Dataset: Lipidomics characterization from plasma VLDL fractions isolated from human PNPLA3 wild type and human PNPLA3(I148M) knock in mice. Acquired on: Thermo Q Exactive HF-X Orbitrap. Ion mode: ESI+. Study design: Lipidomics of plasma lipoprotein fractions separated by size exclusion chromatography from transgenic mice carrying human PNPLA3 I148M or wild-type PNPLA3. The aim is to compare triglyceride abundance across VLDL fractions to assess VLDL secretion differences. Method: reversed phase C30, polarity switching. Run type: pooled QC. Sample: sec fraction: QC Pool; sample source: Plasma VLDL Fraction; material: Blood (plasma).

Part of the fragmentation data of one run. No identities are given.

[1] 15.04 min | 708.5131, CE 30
TALL: 495.2643
MEDIUM: 551.3306 / 214.2725 / 341.8912 / 640.1338 / 100.9023 / 392.3277 / 463.4485 / 104.1392

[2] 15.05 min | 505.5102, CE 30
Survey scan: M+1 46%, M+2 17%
TALL: 505.5078
MEDIUM: 69.0452
SHORT: 95.1296 / 292.8632 / 70.8777 / 56.9965

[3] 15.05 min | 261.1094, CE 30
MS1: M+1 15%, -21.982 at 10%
TALL: 261.1093
SHORT: 173.0806 / 122.9972 / 122.1369 / 128.0397 / 115.0207 / 57.9327 / 203.8290 / 127.0754

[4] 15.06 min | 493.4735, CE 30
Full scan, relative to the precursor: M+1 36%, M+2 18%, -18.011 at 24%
TALL: 493.4721 / 211.0121 / 69.0453
MEDIUM: 210.9998 / 75.0266
SHORT: 93.0369 / 118.9395 / 295.0425 / 180.2145 / 278.9352 / 107.8872 / 82.0723

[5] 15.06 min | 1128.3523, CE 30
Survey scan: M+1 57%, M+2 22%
TALL: 225.0423
MEDIUM: 226.0426 / 299.0604 / 285.0092 / 277.1108 / 355.0693 / 227.0401 / 359.0274
SHORT: 356.0701 / 699.8951 / 227.0213 / 345.2608 / 278.1110 / 661.1143 / 170.9126 / 360.0266 / 95.9475 / 96.0692

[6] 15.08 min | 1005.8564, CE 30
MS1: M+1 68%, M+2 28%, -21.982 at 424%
TALL: 1005.8546 / 705.5889

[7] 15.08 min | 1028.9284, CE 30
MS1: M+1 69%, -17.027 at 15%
TALL: 384.3248
MEDIUM: 401.3517 / 385.3289
SHORT: 355.3000 / 702.4441 / 402.3556 / 384.3529 / 117.0700 / 131.0856 / 805.4741 / 236.1945 / 105.0702

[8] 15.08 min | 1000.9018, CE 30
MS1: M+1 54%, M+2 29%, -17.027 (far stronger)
TALL: 384.3252
MEDIUM: 401.3514 / 699.5712 / 355.2993
SHORT: 705.4434 / 789.4643 / 724.4020 / 847.2059 / 182.1196 / 268.1290

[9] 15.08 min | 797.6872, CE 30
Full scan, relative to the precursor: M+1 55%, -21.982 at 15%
TALL: 97.0763
SHORT: 210.8038 / 210.7908

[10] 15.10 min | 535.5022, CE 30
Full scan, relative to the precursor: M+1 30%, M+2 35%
TALL: 69.0452 / 535.5029 / 143.0633
MEDIUM: 214.2721 / 93.0370
SHORT: 114.1402 / 117.1161 / 190.7891 / 71.0862 / 179.0818 / 137.8630 / 223.0806 / 53.0158

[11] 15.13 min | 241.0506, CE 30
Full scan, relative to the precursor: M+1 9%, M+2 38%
TALL: 177.0080 / 241.0500
MEDIUM: 162.9928 / 214.2702
SHORT: 61.9965 / 228.1433 / 57.0098

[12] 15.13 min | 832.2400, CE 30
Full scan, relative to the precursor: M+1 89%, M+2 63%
TALL: 355.0690 / 299.0609 / 239.0942 / 73.0473 / 285.0087 / 91.0576
MEDIUM: 225.0421 / 167.0551 / 359.0276 / 184.0731 / 221.0842 / 149.0448 / 281.0507 / 114.0734
SHORT: 344.9761 / 146.9814 / 418.9949 / 471.3286

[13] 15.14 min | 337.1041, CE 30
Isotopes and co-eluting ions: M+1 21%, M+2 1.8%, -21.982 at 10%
TALL: 337.1035
MEDIUM: 211.8648 / 211.8779
SHORT: 151.0970

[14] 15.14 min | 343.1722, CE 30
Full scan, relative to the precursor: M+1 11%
TALL: 163.0749 / 343.1719 / 212.0201 / 105.0338
MEDIUM: 283.1136 / 212.0070 / 241.0675 / 301.1257
SHORT: 213.1097 / 298.2668 / 211.0930 / 274.1577 / 202.0691 / 51.9993

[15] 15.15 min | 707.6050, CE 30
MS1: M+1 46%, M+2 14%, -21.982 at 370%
TALL: 707.6044
SHORT: 103.1016 / 288.0106 / 170.2063 / 89.8912 / 255.9345 / 449.2564 / 232.9709 / 255.9810 / 92.8607 / 52.8935

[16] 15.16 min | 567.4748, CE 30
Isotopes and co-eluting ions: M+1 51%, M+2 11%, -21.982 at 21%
TALL: 567.4821
MEDIUM: 69.0452
SHORT: 271.1941 / 257.9301 / 122.0485 / 502.9883 / 98.9188 / 78.0887

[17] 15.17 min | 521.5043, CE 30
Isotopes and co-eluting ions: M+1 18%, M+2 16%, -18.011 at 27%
TALL: 521.5046 / 210.1539 / 69.0452
MEDIUM: 210.1414 / 210.1342 / 93.0368 / 210.1603
SHORT: 210.1643 / 75.0265 / 161.9597 / 478.8289 / 87.9780 / 458.4475 / 95.9129 / 79.9629 / 96.0105

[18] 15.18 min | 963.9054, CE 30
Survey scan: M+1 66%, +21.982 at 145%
TALL: 381.3828
MEDIUM: 100.1122 / 645.6282 / 364.3562
SHORT: 699.9584

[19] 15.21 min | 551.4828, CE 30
TALL: 69.0453 / 439.2019 / 551.4902 / 383.1399 / 495.2644 / 389.7443 / 495.3427 / 549.3948
MEDIUM: 444.8267 / 109.1012

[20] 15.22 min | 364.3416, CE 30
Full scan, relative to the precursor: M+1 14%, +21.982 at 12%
TALL: 89.0601 / 151.0963
MEDIUM: 205.8958 / 319.0712 / 312.7183 / 66.9695 / 53.0404 / 92.9771 / 321.1841 / 95.9958 / 214.2652 / 295.2706

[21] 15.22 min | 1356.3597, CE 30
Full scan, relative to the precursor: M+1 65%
TALL: 355.0688 / 285.0088 / 359.0275 / 299.0609
MEDIUM: 167.0551 / 356.0697 / 360.0280 / 149.0446 / 225.0421 / 239.0940 / 223.0631 / 361.0261 / 341.0175 / 286.0089 / 300.0620 / 357.0673
SHORT: 287.0062 / 301.0573

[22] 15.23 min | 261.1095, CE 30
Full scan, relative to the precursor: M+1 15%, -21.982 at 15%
TALL: 261.1091
SHORT: 149.9415 / 173.0806 / 62.0113 / 155.0695 / 217.0552 / 173.1382 / 52.9553

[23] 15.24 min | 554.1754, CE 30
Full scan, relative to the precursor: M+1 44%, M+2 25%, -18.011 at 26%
TALL: 223.0622 / 73.0475 / 216.2457 / 460.6746 / 313.1790 / 434.3871 / 62.9875 / 214.0292 / 128.8760 / 210.1465
MEDIUM: 56.9342

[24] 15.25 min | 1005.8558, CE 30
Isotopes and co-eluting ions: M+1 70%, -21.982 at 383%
TALL: 1005.8550 / 705.5888

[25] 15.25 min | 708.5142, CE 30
TALL: 495.2632 / 551.3273
MEDIUM: 699.1673 / 607.3854 / 360.2172 / 58.8977 / 64.0805

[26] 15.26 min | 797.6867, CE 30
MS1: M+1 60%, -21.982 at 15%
TALL: 97.0762
SHORT: 214.0554

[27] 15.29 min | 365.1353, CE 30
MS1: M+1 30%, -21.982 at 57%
TALL: 365.1346
MEDIUM: 124.9321 / 262.2824 / 94.0403 / 119.1158

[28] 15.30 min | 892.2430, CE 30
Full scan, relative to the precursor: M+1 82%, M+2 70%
TALL: 359.0271 / 239.0943 / 299.0610 / 355.0691 / 91.0576 / 73.0472
MEDIUM: 167.0549 / 225.0425 / 285.0088 / 149.0448 / 221.0836
SHORT: 341.0173 / 344.9754 / 281.0508 / 114.0734 / 418.9936 / 415.0368 / 699.1694

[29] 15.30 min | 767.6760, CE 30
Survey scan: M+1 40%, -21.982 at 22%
TALL: 83.0607
SHORT: 386.3406 / 384.3253

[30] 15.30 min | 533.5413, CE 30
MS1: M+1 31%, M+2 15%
TALL: 533.5386 / 69.0452
SHORT: 210.2620 / 112.9122 / 127.0748 / 466.0208 / 484.6777 / 283.9347 / 149.8642 / 308.2551 / 309.9470

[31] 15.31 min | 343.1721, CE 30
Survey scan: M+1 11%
TALL: 163.0749 / 343.1713 / 105.0337 / 301.1257
MEDIUM: 241.0680 / 283.1147 / 211.0942
SHORT: 240.2316 / 203.9165 / 92.8786 / 65.9513 / 255.1349 / 265.1058 / 83.0480 / 67.9861 / 157.1247

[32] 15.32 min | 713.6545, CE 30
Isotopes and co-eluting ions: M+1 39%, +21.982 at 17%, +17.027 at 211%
TALL: 414.3728 / 384.3244
MEDIUM: 105.0699 / 386.3404 / 214.2741 / 698.8512 / 214.2648 / 152.1144 / 511.2350 / 79.0267
SHORT: 504.7679 / 601.0742

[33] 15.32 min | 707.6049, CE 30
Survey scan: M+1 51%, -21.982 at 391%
TALL: 707.6041
SHORT: 698.7810 / 402.4217 / 530.9722 / 592.1537 / 333.8575 / 252.9688 / 602.6431 / 61.9851 / 178.1857 / 197.8958 / 124.9364 / 106.1131

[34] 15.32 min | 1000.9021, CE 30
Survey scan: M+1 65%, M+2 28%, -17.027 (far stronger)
TALL: 384.3250 / 173.1323
MEDIUM: 401.3510
SHORT: 877.7209 / 622.3008 / 189.9009 / 278.0025 / 355.2975 / 653.3073 / 206.9847 / 280.2746

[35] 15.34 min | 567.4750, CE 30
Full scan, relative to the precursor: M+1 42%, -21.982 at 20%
TALL: 567.4800
MEDIUM: 69.0452
SHORT: 549.4755 / 441.7936 / 379.2000

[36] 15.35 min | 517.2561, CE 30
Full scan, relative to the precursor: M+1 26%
TALL: 517.2547
MEDIUM: 371.1391 / 416.0814 / 230.9818 / 274.8206 / 288.0612 / 104.9512 / 287.7100

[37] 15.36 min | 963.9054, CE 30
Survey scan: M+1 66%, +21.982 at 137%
TALL: 381.3829
MEDIUM: 100.1123 / 645.6277 / 364.3562

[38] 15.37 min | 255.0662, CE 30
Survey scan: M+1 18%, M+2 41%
TALL: 255.0660 / 177.0078
MEDIUM: 187.9017 / 191.0234 / 123.9641 / 121.9661 / 231.8902
SHORT: 214.2720 / 143.9669 / 128.8647 / 111.0411 / 177.1551 / 234.1651

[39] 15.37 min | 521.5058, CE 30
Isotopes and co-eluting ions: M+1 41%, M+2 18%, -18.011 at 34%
TALL: 521.5048 / 69.0452
MEDIUM: 93.0370 / 75.0266
SHORT: 519.9523 / 474.6800 / 139.9484 / 67.9170 / 143.8817 / 415.1328 / 69.9109 / 308.8214 / 251.1716 / 109.9723 / 143.0635

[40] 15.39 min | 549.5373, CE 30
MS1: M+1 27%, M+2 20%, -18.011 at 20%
TALL: 549.5330 / 69.0453
MEDIUM: 210.2491 / 210.2334 / 93.0369 / 75.0266
SHORT: 210.2610 / 79.8742 / 210.2571 / 504.1522 / 380.2012 / 210.2218 / 213.7529 / 73.0768 / 93.0842

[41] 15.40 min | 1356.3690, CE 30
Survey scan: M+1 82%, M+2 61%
TALL: 359.0276 / 355.0692 / 285.0090 / 299.0610
MEDIUM: 167.0551 / 149.0447 / 360.0276 / 356.0696 / 239.0944 / 225.0423 / 361.0257 / 357.0670 / 300.0618 / 286.0093 / 341.0172 / 281.0504
SHORT: 287.0048 / 223.0634

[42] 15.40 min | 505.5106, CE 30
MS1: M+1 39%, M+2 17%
TALL: 505.5082
MEDIUM: 69.0453
SHORT: 149.8183 / 140.0195 / 161.9059 / 291.3231 / 472.2283 / 351.2311 / 288.6897 / 99.8544 / 260.8992

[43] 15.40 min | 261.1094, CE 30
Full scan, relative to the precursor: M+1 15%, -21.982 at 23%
TALL: 261.1093
SHORT: 173.0805 / 62.9823 / 155.0701 / 50.8947 / 107.9439

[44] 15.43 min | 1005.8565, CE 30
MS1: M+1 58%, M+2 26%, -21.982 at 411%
TALL: 1005.8549 / 705.5894
SHORT: 496.3495

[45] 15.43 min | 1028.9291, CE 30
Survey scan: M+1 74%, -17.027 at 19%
TALL: 384.3250
MEDIUM: 401.3516 / 385.3282
SHORT: 355.2987 / 131.0855 / 402.3550 / 699.5565 / 401.3795 / 778.4463

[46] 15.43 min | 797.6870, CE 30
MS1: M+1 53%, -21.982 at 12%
TALL: 97.0763
SHORT: 210.8038 / 210.7908

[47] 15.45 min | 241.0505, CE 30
TALL: 177.0083 / 241.0502
MEDIUM: 162.9927
SHORT: 73.9403 / 124.8620 / 122.9329 / 211.9405

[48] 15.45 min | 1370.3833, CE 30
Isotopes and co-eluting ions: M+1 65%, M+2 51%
TALL: 359.0273 / 285.0091 / 355.0691 / 299.0611
MEDIUM: 167.0552 / 356.0697 / 225.0424 / 360.0283 / 286.0088 / 149.0447 / 357.0668 / 361.0244 / 300.0619
SHORT: 239.0948 / 281.0511 / 268.9778 / 287.0070 / 223.0636

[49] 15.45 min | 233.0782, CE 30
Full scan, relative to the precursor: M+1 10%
TALL: 233.0782 / 213.9115
MEDIUM: 213.8967 / 230.0433 / 131.9297 / 54.9391
SHORT: 105.9273 / 90.9803

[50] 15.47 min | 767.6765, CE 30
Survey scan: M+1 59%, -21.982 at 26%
TALL: 83.0608
SHORT: 386.3405 / 700.8610 / 111.0915

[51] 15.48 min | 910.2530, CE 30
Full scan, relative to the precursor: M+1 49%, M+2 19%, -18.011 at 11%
TALL: 91.0577 / 73.0472 / 361.0246 / 239.0948 / 167.0552
MEDIUM: 357.0661 / 225.0424 / 301.0586 / 299.0608 / 360.0290 / 240.0957 / 241.0916 / 359.0279 / 362.0231 / 227.0392 / 356.0700 / 149.0446 / 300.0619

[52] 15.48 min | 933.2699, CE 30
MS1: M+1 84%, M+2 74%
TALL: 701.5952 / 666.2967 / 511.5718 / 215.2396 / 149.9783 / 111.0214 / 186.7802 / 76.9151 / 103.0817

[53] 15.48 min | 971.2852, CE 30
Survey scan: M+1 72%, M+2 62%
TALL: 83.0608
MEDIUM: 211.7787
SHORT: 211.7688

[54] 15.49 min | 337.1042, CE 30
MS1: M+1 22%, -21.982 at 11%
TALL: 337.1035 / 211.8727
SHORT: 261.7744 / 191.2462 / 308.2830 / 135.1743 / 114.1359 / 59.0349

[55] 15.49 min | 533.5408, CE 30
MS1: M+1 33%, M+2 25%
TALL: 533.5389
MEDIUM: 69.0452
SHORT: 426.5088 / 98.1207 / 108.0469 / 348.0339 / 121.8740 / 81.9301 / 219.1229 / 144.9891 / 224.2493 / 198.0150 / 360.1957 / 237.0047 / 263.8929 / 177.2132 / 76.8807

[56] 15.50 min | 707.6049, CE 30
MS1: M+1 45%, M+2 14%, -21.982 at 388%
TALL: 707.6041
SHORT: 69.0452 / 556.5692 / 129.0437 / 699.3925 / 415.0511 / 260.7682 / 239.7369 / 241.0324

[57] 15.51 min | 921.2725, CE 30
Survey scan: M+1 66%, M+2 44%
TALL: 73.0474 / 502.8234 / 691.0633 / 689.4944 / 231.7918 / 623.7029 / 329.3722 / 178.0890

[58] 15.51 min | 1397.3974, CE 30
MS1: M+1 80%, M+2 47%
TALL: 710.5251 / 710.5961 / 359.0258 / 1213.1677 / 583.2436 / 853.1938 / 547.3969 / 412.6514 / 133.1048 / 117.0997 / 218.0577 / 512.1666

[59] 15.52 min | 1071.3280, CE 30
TALL: 355.0694 / 359.0279 / 285.0092 / 299.0612 / 91.0577
MEDIUM: 356.0692 / 360.0273 / 167.0553 / 286.0086 / 223.0636 / 149.0448 / 710.8398 / 300.0613 / 225.0425
SHORT: 281.0498 / 268.9786 / 373.0805 / 543.1339

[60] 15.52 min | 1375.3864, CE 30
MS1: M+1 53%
TALL: 361.0252 / 357.0657 / 285.0089 / 359.0280 / 299.0607 / 287.0061 / 360.0279 / 356.0697 / 355.0686 / 301.0578 / 358.0669 / 300.0615 / 286.0088
MEDIUM: 167.0551 / 225.0423 / 362.0248 / 149.0448 / 302.0597
